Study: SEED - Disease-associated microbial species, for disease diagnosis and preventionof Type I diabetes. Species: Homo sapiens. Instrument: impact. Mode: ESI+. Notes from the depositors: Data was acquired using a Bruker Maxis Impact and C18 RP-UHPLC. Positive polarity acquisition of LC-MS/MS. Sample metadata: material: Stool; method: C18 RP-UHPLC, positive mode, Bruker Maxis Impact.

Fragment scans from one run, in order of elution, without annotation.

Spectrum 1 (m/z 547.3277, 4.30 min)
83.0860 1
126.0905 3
180.1015 4
225.1385 3
233.0791 1
239.1538 1
255.1491 3
271.1438 9
272.1512 31
273.1548 5
283.1439 2
297.1596 34
298.1673 100
299.1715 23
300.1743 3
303.1674 1
335.1829 6
336.1853 1
337.1049 5
379.2014 1
397.2347 1
406.2104 1
420.2292 4
421.2328 4
422.2444 77
423.2483 31
424.2528 7
425.2589 1
545.3134 6
547.3286 72

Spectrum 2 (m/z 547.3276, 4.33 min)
83.0856 1
126.0909 4
180.1022 3
225.1385 3
233.0783 1
239.1530 1
255.1495 2
271.1434 10
272.1514 30
273.1552 5
283.1435 2
297.1594 32
298.1670 100
299.1707 22
300.1748 3
303.1693 2
335.1826 6
336.1865 1
337.1043 3
420.2278 5
421.2312 2
422.2439 69
423.2479 28
424.2532 5
545.3116 6
547.3279 59

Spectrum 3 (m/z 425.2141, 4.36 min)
95.0856 2
109.1016 3
123.0426 2
123.0811 2
125.0965 4
143.0699 2
149.0957 2
149.1331 2
180.1016 4
199.0984 2
209.0784 13
213.1457 2
217.1071 2
227.1254 5
231.0539 3
245.0683 2
245.1367 3
249.0647 2
255.0982 2
263.0809 2
265.1043 5
273.0979 2
291.1097 3
300.1812 2
301.1894 7
387.2047 3
405.2247 2
405.2760 2
405.3050 2
410.3004 2
422.2602 6
422.3361 10
423.2022 25
423.2345 28
423.3337 6
425.2147 100

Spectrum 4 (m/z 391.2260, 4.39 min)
79.0545 12
81.0698 15
83.0862 50
93.0708 21
95.0855 13
97.1014 35
107.0857 28
111.0803 49
121.0637 13
123.0798 11
125.0961 100
126.0945 13
129.0910 21
135.0799 15
139.0752 34
143.1084 14
153.0903 22
157.0867 53
171.1013 35
175.0957 35
180.1026 17
189.1124 39
203.1277 35
213.1116 67
217.1429 58
227.1272 48
231.1228 65
245.0681 15
245.1383 69
246.1456 12
355.2104 29
373.2190 85
374.2210 14
388.2635 15
389.1947 90
389.2383 23

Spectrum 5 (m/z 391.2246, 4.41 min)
81.0708 10
83.0869 35
93.0684 11
95.0869 9
97.1015 29
107.0862 20
111.0807 37
121.0645 12
125.0959 77
126.0967 12
129.0912 16
137.0606 11
139.0746 22
143.1068 10
157.0862 31
165.0910 11
171.1016 28
175.0967 29
180.1003 13
189.1114 49
203.1284 26
213.1130 35
217.1438 32
227.1263 26
231.1233 37
245.1381 63
253.1363 14
269.1081 13
355.2118 14
373.2201 47
374.2203 12
375.2181 14
375.2680 10
388.2658 11
389.1931 100
389.2427 28

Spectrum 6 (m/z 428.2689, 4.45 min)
107.0867 2
112.0748 8
121.0642 3
124.1121 2
125.0953 4
133.1017 3
137.0957 3
149.0960 2
153.0912 2
159.1164 2
161.1316 3
168.1014 2
180.1013 12
209.1173 2
247.0894 2
261.1071 3
269.1072 5
273.1050 3
287.1165 6
301.1883 6
303.1345 3
305.1859 4
327.1741 2
349.1683 3
355.2030 4
367.1825 5
385.1907 2
414.3368 61
415.3393 4
425.2513 10
425.2987 6
426.2578 10
426.2937 7
428.2710 100

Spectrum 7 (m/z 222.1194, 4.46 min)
79.0544 4
91.0534 10
93.0680 11
94.0664 10
105.0682 6
106.0641 6
107.0855 13
108.0798 5
112.9905 6
115.0541 6
117.0689 7
119.0714 10
120.0788 6
121.0906 5
122.0963 5
124.0754 6
128.9843 5
131.0020 19
131.0729 4
132.0812 5
134.0959 100
135.1015 4
145.0885 5
146.0960 7
148.0740 4
149.0125 22
155.0378 5
166.1465 9
167.0224 6
171.0349 7
188.1435 7
195.0698 7
203.0571 6
206.1542 5
213.0793 9
217.0736 7

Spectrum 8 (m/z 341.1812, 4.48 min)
81.0688 20
91.0541 15
95.0852 18
105.0327 77
107.0863 23
109.1009 24
119.0869 20
131.0011 79
149.0127 100
149.0962 15
163.0744 75
163.1115 20
167.0232 45
179.0003 18
180.1031 25
185.0971 17
197.0109 44
209.0264 16
213.1144 28
215.0215 58
222.1176 39
229.0748 32
231.0893 17
243.0902 18
245.0722 16
247.0861 47
251.0971 16
253.1083 16
269.1047 57
271.1215 39
275.2104 30
287.1169 76
293.2224 55
313.0924 22
339.1799 42
339.2628 58

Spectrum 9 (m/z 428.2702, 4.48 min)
95.0855 9
99.0439 8
105.0341 16
105.0702 8
107.0851 15
121.0667 10
125.0961 14
126.0930 10
133.1008 8
140.1061 8
149.0955 8
153.0924 9
159.1169 8
162.1267 14
163.0754 15
167.0914 8
180.1021 35
197.0115 12
209.1198 8
215.0232 17
247.0889 10
258.1026 8
261.1071 20
273.1012 8
273.2219 8
295.0831 11
301.1938 9
305.1862 11
313.0939 12
414.3358 46
425.2155 21
425.2530 29
425.2971 14
426.2219 17
426.2625 22
428.2724 100

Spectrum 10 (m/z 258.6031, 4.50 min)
77.0395 5
95.0492 4
105.0336 100
106.0371 9
112.9914 2
115.0060 2
117.0011 2
131.0021 3
133.0162 3
149.0123 2
151.0279 2
160.9914 14
161.9938 2
163.0754 34
164.0788 5
165.0228 1
165.9935 1
175.0045 1
179.0018 31
180.0046 4
183.0336 1
191.0592 3
193.0179 3
197.0121 54
198.0157 5
201.0049 1
209.0698 3
211.0272 5
215.0225 67
216.0258 6
219.0167 1
229.0381 3
233.0336 4

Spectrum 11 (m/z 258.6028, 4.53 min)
56.9670 2
77.0397 5
95.0493 6
105.0338 100
106.0373 9
112.9910 2
115.0067 2
123.0448 1
131.0018 3
133.0165 3
149.0130 2
151.0277 3
160.9910 17
163.0750 35
164.0789 4
175.0052 1
179.0018 34
180.0060 3
183.0320 2
191.0595 4
193.0179 3
197.0121 56
198.0151 5
201.0049 2
209.0681 3
211.0266 4
215.0227 73
216.0259 6
219.0167 1
229.0374 3
233.0327 4
237.0425 1

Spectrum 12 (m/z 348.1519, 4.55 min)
83.0865 13
95.0866 10
97.1007 11
105.0331 32
107.0863 14
111.0809 12
121.1010 12
125.0959 17
163.0754 17
179.0024 11
180.1020 28
189.0415 11
195.0337 12
197.0124 19
209.0505 11
213.0443 39
215.0237 16
225.0774 21
227.0587 34
229.0894 20
231.0539 92
238.0953 11
240.1001 17
245.0699 100
246.0737 11
249.0647 85
251.1254 29
254.0794 19
258.0658 12
263.0805 72
268.0965 32
269.1019 16
287.0787 33
301.0973 30
305.0927 24
319.1050 31

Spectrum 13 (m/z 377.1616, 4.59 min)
105.0331 28
106.0380 3
145.0692 10
149.0603 4
154.0753 4
157.0529 4
160.9916 12
163.0746 4
166.0585 3
173.0484 4
179.0015 32
189.0421 3
191.0584 10
197.0116 48
197.0836 24
198.0149 4
206.0884 14
207.0540 3
209.0677 13
215.0222 65
216.0247 4
233.0339 5
237.0419 4
255.0546 4
258.1014 100
259.1048 5
261.0007 2
277.0741 9
289.1325 3
295.0850 53
296.0889 7
313.0956 31
314.0982 4
319.0485 4
375.1783 7
375.2175 3

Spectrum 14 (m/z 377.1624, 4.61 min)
105.0336 30
123.0808 4
145.0704 10
149.0604 4
154.0749 4
157.0520 3
160.9905 13
163.0746 5
166.0560 3
173.0487 6
179.0017 33
189.0445 4
191.0581 9
197.0125 55
197.0832 28
198.0158 5
206.0876 13
207.0536 4
209.0680 14
215.0226 80
216.0262 7
233.0325 5
237.0429 3
255.0533 4
258.1011 100
259.1047 5
277.0753 16
289.1318 3
295.0854 65
296.0894 10
313.0964 30
314.0984 5
319.0504 4
375.1785 19
375.2108 8
375.2665 3

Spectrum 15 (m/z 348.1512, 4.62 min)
67.0554 16
81.0705 36
83.0858 21
91.0544 18
93.0700 42
95.0856 23
97.1022 29
107.0857 39
109.1013 57
119.0849 16
121.0999 25
125.0958 34
133.1007 44
135.1164 30
147.1169 26
149.1322 85
151.1123 29
155.1065 47
159.1169 30
161.1330 18
165.1264 17
173.1170 35
177.1282 22
180.1021 21
189.1128 16
195.1377 64
229.0726 20
231.0903 19
247.0848 41
251.0962 19
258.0670 18
259.1200 29
269.1059 68
277.2148 44
287.1167 100
333.1726 34

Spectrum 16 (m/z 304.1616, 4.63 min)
83.0871 6
105.0337 31
131.0016 4
133.0181 5
160.9907 22
165.1279 5
173.0497 4
179.0021 42
180.1021 5
189.0443 7
191.0588 20
195.0683 6
197.0124 80
198.0167 8
207.0536 7
209.0709 10
213.0794 14
215.0224 100
216.0276 10
217.0742 9
229.0741 9
231.0905 36
233.0332 6
243.0897 9
247.0846 16
251.0945 23
253.1123 7
257.1076 7
259.1218 6
261.1014 5
269.1061 74
270.1100 8
271.1210 20
287.1168 98
288.1205 10
295.0841 15

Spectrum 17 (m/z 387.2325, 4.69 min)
81.0710 45
83.0866 38
93.0689 27
95.0854 50
97.1010 46
105.0694 31
107.0844 64
109.1001 35
119.0855 27
121.1003 30
123.0806 35
123.1170 38
124.0784 34
125.0959 83
131.0852 27
139.0747 29
145.1010 42
147.1178 27
153.0913 49
171.1007 28
189.1149 26
191.1060 27
227.0580 47
229.0719 40
245.0691 100
247.0855 59
259.1244 28
263.0803 99
269.1053 34
287.1156 30
301.0966 61
319.1060 35
351.1848 57
369.1925 68
385.1909 32
385.2513 81

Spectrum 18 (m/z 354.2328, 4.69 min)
81.0707 10
105.0702 11
107.0853 14
109.0671 11
121.1012 12
123.0780 8
123.1184 8
125.0962 15
131.0873 8
133.1011 11
150.0915 13
151.1167 8
158.0917 12
159.1188 11
161.0960 13
163.1135 9
171.0353 8
196.1033 8
197.0117 10
231.0912 8
235.0920 11
237.0996 8
247.0878 18
269.1041 8
289.2305 42
290.2313 11
307.2377 59
308.2417 17
334.1980 8
334.2387 10
335.2679 15
351.2124 17
352.1815 19
352.2189 51
352.2810 13
354.2349 100

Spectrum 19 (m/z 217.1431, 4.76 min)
67.0565 6
69.0716 10
79.0551 45
81.0700 38
83.0502 6
83.0862 85
91.0546 25
93.0698 20
95.0479 12
95.0848 11
97.0658 9
97.1014 100
101.0960 8
105.0408 20
105.0698 8
107.0860 70
109.0633 6
109.1012 11
111.0804 8
115.0048 6
117.0699 12
125.0956 97
135.0802 23
137.0976 6
153.0923 7
157.0186 6
171.1038 6
171.1357 6
183.0666 7
185.0474 6
187.0274 11
189.0390 8
197.0126 9
201.0802 6
205.0380 7
215.0233 15

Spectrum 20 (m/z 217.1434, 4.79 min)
67.0568 6
69.0714 7
77.0404 4
79.0544 35
81.0705 31
83.0509 10
83.0866 53
85.0661 4
91.0542 17
93.0714 9
95.0857 7
97.1014 100
98.1023 8
101.0970 11
105.0423 9
105.0699 7
107.0860 41
109.0633 5
109.1014 8
117.0705 7
125.0961 77
133.1006 5
135.0801 24
153.0936 4
169.0188 6
179.0027 5
183.0672 5
187.0253 7
187.0655 5
189.0411 7
193.0424 6
197.0114 4
201.0779 6
205.0380 7
211.0616 7
215.0242 6

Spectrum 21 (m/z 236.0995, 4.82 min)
79.0551 5
83.0860 6
97.1017 9
105.0338 29
107.0849 7
125.0957 6
131.0020 9
139.0061 6
149.0122 12
153.0228 23
155.0384 7
157.0159 5
165.0221 10
167.0236 6
171.0329 42
173.0476 7
175.0279 7
179.0378 5
181.0552 4
183.0313 12
189.0436 65
190.0478 5
191.0374 6
191.0576 5
193.0387 9
197.0488 5
199.0633 8
201.0438 19
207.0545 19
209.0480 33
215.0576 8
217.0755 9
219.0568 6
227.0593 100
228.0630 10
231.0548 6

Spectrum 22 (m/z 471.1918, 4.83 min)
121.1011 3
125.0960 6
145.1002 3
153.0923 2
171.1019 2
174.0877 2
180.1006 7
189.1120 4
209.0498 4
227.0592 27
227.1283 10
233.0784 3
241.0736 4
245.0702 76
245.1393 8
246.0733 10
249.0649 3
259.0871 7
261.1090 10
262.1121 3
263.0801 85
264.0841 9
281.0901 5
283.0862 13
291.1128 3
301.0961 73
302.0999 13
319.1063 32
320.1109 5
415.1671 3
468.2658 3
468.3239 3
469.2397 7
469.2715 7
469.3213 5
471.1914 100

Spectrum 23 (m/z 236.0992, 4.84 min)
81.0699 5
83.0863 5
97.1016 5
105.0339 20
107.0854 6
125.0961 6
131.0014 12
149.0121 12
153.0232 20
155.0378 6
157.0175 5
163.0747 5
165.0219 7
167.0241 6
171.0329 41
175.0278 6
178.1225 13
179.0356 4
181.0536 5
183.0333 14
189.0437 63
190.0465 6
191.0395 7
193.0380 9
197.0487 7
199.0641 9
201.0434 22
207.0550 20
209.0487 38
215.0585 8
217.0747 5
219.0554 4
227.0589 100
228.0626 6
231.0537 8
233.0702 5

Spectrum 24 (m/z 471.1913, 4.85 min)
97.1010 3
125.0957 7
135.1172 3
153.0920 4
171.1033 3
180.1015 8
189.1131 5
209.0493 6
227.0588 25
227.1278 12
228.0626 3
233.0770 3
241.0758 4
245.0700 78
245.1387 7
246.0743 11
259.0857 6
261.1095 12
262.1130 3
263.0804 90
264.0848 10
281.0892 5
283.0852 12
284.0903 3
301.0960 73
302.0994 12
319.1063 33
320.1099 5
415.1657 3
453.1805 3
468.2297 5
468.2632 3
469.2357 7
469.2753 8
469.3146 5
471.1909 100

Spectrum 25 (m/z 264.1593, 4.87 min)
93.0700 10
95.0861 12
97.0634 14
99.0447 15
105.0700 13
106.0652 9
117.0703 7
119.0856 17
120.0815 19
121.0878 9
123.0805 21
125.0604 21
131.0012 9
132.0812 9
134.0961 100
137.0944 11
144.0817 8
145.0892 18
146.0965 27
149.0129 7
158.0962 9
162.0886 7
165.0916 25
171.0302 9
172.1118 18
173.1197 13
183.1022 16
186.1260 15
189.0438 15
209.0460 7
217.0760 7
227.0594 15
245.0697 24
246.1500 18
249.1465 9
264.1610 26

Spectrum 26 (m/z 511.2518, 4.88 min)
95.0867 2
125.0960 6
126.0910 3
127.1122 2
133.1000 2
147.1151 2
157.1011 2
162.1145 10
163.1103 3
165.0911 2
166.0863 2
167.1077 3
180.1012 30
183.1018 3
189.1122 2
209.1174 3
221.1275 3
221.1649 15
222.1658 2
227.1244 3
245.0701 3
245.1375 5
249.1479 3
261.1078 6
265.1422 2
267.1206 25
267.1570 4
268.1235 4
323.1465 10
324.1502 3
387.2068 2
491.2647 2
508.2967 7
508.3558 7
509.3049 23
511.2534 100

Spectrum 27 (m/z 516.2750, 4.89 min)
95.0859 4
125.0968 8
139.0764 5
153.0938 4
162.1128 100
163.1159 9
167.1078 5
180.1017 83
181.1088 8
189.1110 5
221.1651 32
222.1670 8
227.1270 5
233.0791 6
245.1420 5
254.2101 6
261.1087 18
277.1795 4
279.1587 5
281.1367 4
346.2532 6
355.1695 5
363.2143 4
387.2078 6
457.2002 12
473.3299 4
496.3166 5
499.3062 5
500.3725 5
501.2829 6
501.3165 6
513.2557 14
513.3213 9
513.3666 9
514.2773 12
514.3734 13

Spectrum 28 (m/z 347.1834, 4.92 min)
81.0711 9
93.0698 7
95.0857 7
107.0848 9
109.1014 16
111.0451 5
119.0859 8
121.1041 7
123.0801 17
125.0953 11
131.0848 6
133.1009 13
135.1166 5
137.0958 5
139.1126 5
141.0910 11
149.0612 5
151.1133 7
153.0886 6
155.1075 16
159.1173 5
173.1176 10
175.1134 9
193.1183 5
211.1341 8
245.0692 8
247.0864 9
257.1100 5
263.0798 5
285.1032 10
293.2094 8
345.1313 8
345.1752 11
345.2033 8
345.2528 13
347.1842 100

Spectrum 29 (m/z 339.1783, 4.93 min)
93.0704 11
94.0661 10
95.0742 13
105.0336 16
105.0690 22
107.0853 16
108.0826 11
109.1025 16
119.0852 12
123.0819 10
133.1020 13
143.0857 9
148.1130 12
149.0612 20
149.0948 14
150.1287 70
151.0766 10
151.1129 10
163.0771 10
163.1134 9
193.1218 10
217.0741 11
235.0891 10
247.0842 15
263.0818 9
289.1289 9
319.2400 10
319.2789 11
322.2397 12
323.2443 11
337.1066 100
337.1663 12
337.1983 36
337.2466 16
337.2883 35
339.1766 29

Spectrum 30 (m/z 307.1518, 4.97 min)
93.0700 8
105.0714 14
107.0871 8
119.0860 12
121.1030 10
123.0822 10
125.0950 8
133.1021 8
134.0959 8
137.0589 8
137.0961 8
145.0990 9
147.1151 7
149.0956 29
166.9563 22
180.1014 10
193.1258 21
195.1853 11
199.0646 12
206.1200 8
207.1862 10
217.0742 30
220.2066 11
221.0730 7
235.0857 48
245.0707 16
246.1853 8
247.1313 12
249.2295 7
259.0854 8
262.2149 8
263.2139 24
288.2331 8
291.2435 18
305.1706 29
307.1530 100

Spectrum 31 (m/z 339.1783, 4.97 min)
93.0691 12
95.0858 18
105.0342 35
107.0857 11
109.0656 14
110.0617 15
119.0843 19
121.0661 12
121.1003 12
125.0974 12
133.1023 15
135.0791 11
137.0996 11
145.1002 10
149.0601 35
149.0972 12
150.1248 13
153.0930 20
163.0772 20
167.1292 11
168.1394 41
217.0748 11
245.0734 13
245.1517 11
247.0846 16
285.1025 17
293.2119 15
319.2440 14
319.2776 17
321.2921 10
337.1058 100
337.1587 12
337.1991 55
337.2359 24
337.2862 65
339.1776 39

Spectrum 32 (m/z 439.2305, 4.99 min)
93.0706 3
95.0844 4
105.0340 3
107.0853 3
123.0797 5
123.1167 3
125.0949 3
126.0937 4
135.0812 5
141.0656 16
141.0911 3
142.1593 3
149.0952 4
165.0904 3
168.1029 3
180.1015 4
195.1019 3
209.1156 5
233.0781 3
240.1946 3
245.0678 4
249.1469 6
261.1055 3
263.0797 3
269.2605 24
299.2334 11
369.1985 3
419.2419 3
419.2817 3
423.3585 9
436.2742 37
436.3471 9
437.2529 30
437.2874 39
437.3398 11
439.2303 100

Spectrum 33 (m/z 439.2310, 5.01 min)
83.0866 3
95.0856 3
105.0710 3
107.0845 5
109.1010 5
119.0855 4
121.1022 4
125.0973 3
133.1005 5
135.1176 6
137.0955 3
141.0658 37
145.1012 3
147.1163 6
149.0964 6
159.1172 4
161.1313 4
163.1131 4
168.1017 7
180.1018 4
211.0936 4
227.1284 6
247.0833 3
249.1452 11
263.1595 3
285.2178 6
387.2034 4
418.3315 6
419.2421 4
419.2905 4
419.3324 4
436.2758 75
436.3437 9
437.2526 47
437.2938 57
439.2308 100

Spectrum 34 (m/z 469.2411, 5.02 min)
95.0853 4
97.0657 3
107.0873 3
109.1020 3
119.0856 3
121.0642 3
121.1021 3
125.0956 6
133.1013 5
139.1115 3
147.1161 3
149.0965 5
180.1034 6
183.1025 3
211.0928 9
224.0924 6
225.1100 5
233.0771 4
245.1377 4
249.1080 4
250.1142 4
259.1510 4
261.1108 24
263.0847 3
267.1198 8
267.1610 3
281.1359 8
379.3028 3
387.2058 3
466.2528 22
466.2922 7
466.3459 4
467.2292 28
467.2585 35
467.3449 6
469.2415 100

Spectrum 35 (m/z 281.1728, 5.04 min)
71.0509 4
81.0708 9
93.0695 6
95.0505 4
95.0865 10
97.0661 3
105.0344 3
105.0693 6
107.0863 5
109.0671 5
109.1021 5
121.1011 4
123.0767 3
123.1151 4
133.1013 8
137.0957 4
139.1130 4
140.1067 7
145.1006 5
147.1175 4
149.0941 3
150.1279 6
151.1127 3
154.1239 7
157.1001 3
159.0835 3
162.1265 4
164.1416 5
206.1520 3
210.1852 100
211.1876 17
212.1319 4
213.1166 3
220.2061 7
221.1406 5
281.1729 17

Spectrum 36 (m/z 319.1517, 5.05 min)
81.0693 4
93.0708 5
95.0860 8
97.0673 4
105.0326 7
107.0478 6
107.0874 6
109.0631 5
111.0812 4
121.0668 7
125.0596 4
133.0966 4
139.0749 5
145.1042 9
147.1202 4
149.0135 4
149.0604 5
149.0968 3
149.1336 4
150.0621 7
151.0715 4
159.1176 4
197.1124 18
215.0235 8
221.1367 4
231.0885 5
235.0842 4
245.0715 5
247.0891 4
261.1038 3
263.0776 4
302.1689 4
302.2470 8
317.1694 9
317.2259 6
319.1516 100

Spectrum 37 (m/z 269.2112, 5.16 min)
91.0558 7
95.0858 7
105.0350 9
105.0703 4
107.0860 8
109.1006 9
117.0708 6
125.0942 5
130.0117 6
133.1031 8
135.0819 5
135.1151 5
139.0141 6
145.0999 5
147.1180 5
149.0590 7
149.0991 5
151.1133 5
159.1180 4
189.0401 5
197.0133 4
199.0678 5
201.0765 4
215.0225 12
221.2020 13
225.0422 6
227.0616 6
235.0888 4
237.1004 13
240.2353 10
243.0539 7
245.0694 5
247.0862 5
249.1456 25
250.1491 7
267.1566 100

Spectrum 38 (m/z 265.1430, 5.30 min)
81.0712 24
91.0547 20
95.0858 26
105.0388 15
105.0690 37
107.0852 21
109.0670 18
110.9729 16
115.0533 17
119.0845 26
121.1021 19
123.0435 17
123.0816 20
133.0633 20
133.0999 27
135.0809 40
145.0997 15
146.0652 15
147.0810 22
147.1169 29
149.0114 15
153.0234 17
157.1045 26
159.1175 16
161.0966 18
187.1132 23
191.0597 17
193.1228 21
215.0615 15
217.0746 20
219.1386 28
228.1451 37
237.1513 59
246.1530 31
249.1476 100
265.1391 60

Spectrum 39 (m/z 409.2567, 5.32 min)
81.0719 4
93.0710 4
105.0698 4
107.0866 4
114.0648 5
119.0854 6
121.1008 3
123.1176 3
125.0964 5
133.1000 3
145.1002 3
155.1046 4
159.1157 3
168.1002 3
180.1034 4
217.0713 3
229.0762 4
247.0831 3
249.0688 3
249.1452 4
263.0808 3
269.1342 3
293.1369 3
301.0991 4
347.1824 3
365.1639 4
388.2874 5
389.2228 4
389.2936 3
391.3024 3
406.2300 6
406.2982 11
407.2429 57
407.2924 9
407.3250 7
409.2559 100

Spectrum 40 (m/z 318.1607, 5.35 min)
81.0706 9
83.0870 9
95.0859 15
97.0649 8
105.0349 30
105.0698 6
106.0375 9
107.0848 12
109.0657 8
109.1026 6
119.0875 8
121.0886 8
123.0808 6
123.1176 9
125.0587 6
125.0957 6
133.1017 11
135.1171 6
137.0611 11
138.0932 12
149.0590 38
149.1326 6
150.0638 29
158.9867 8
176.9988 13
180.1023 100
181.1059 13
201.0431 6
206.0486 23
222.0408 5
224.0593 36
242.0704 52
243.0503 5
243.0723 6
245.0737 9
316.1890 5
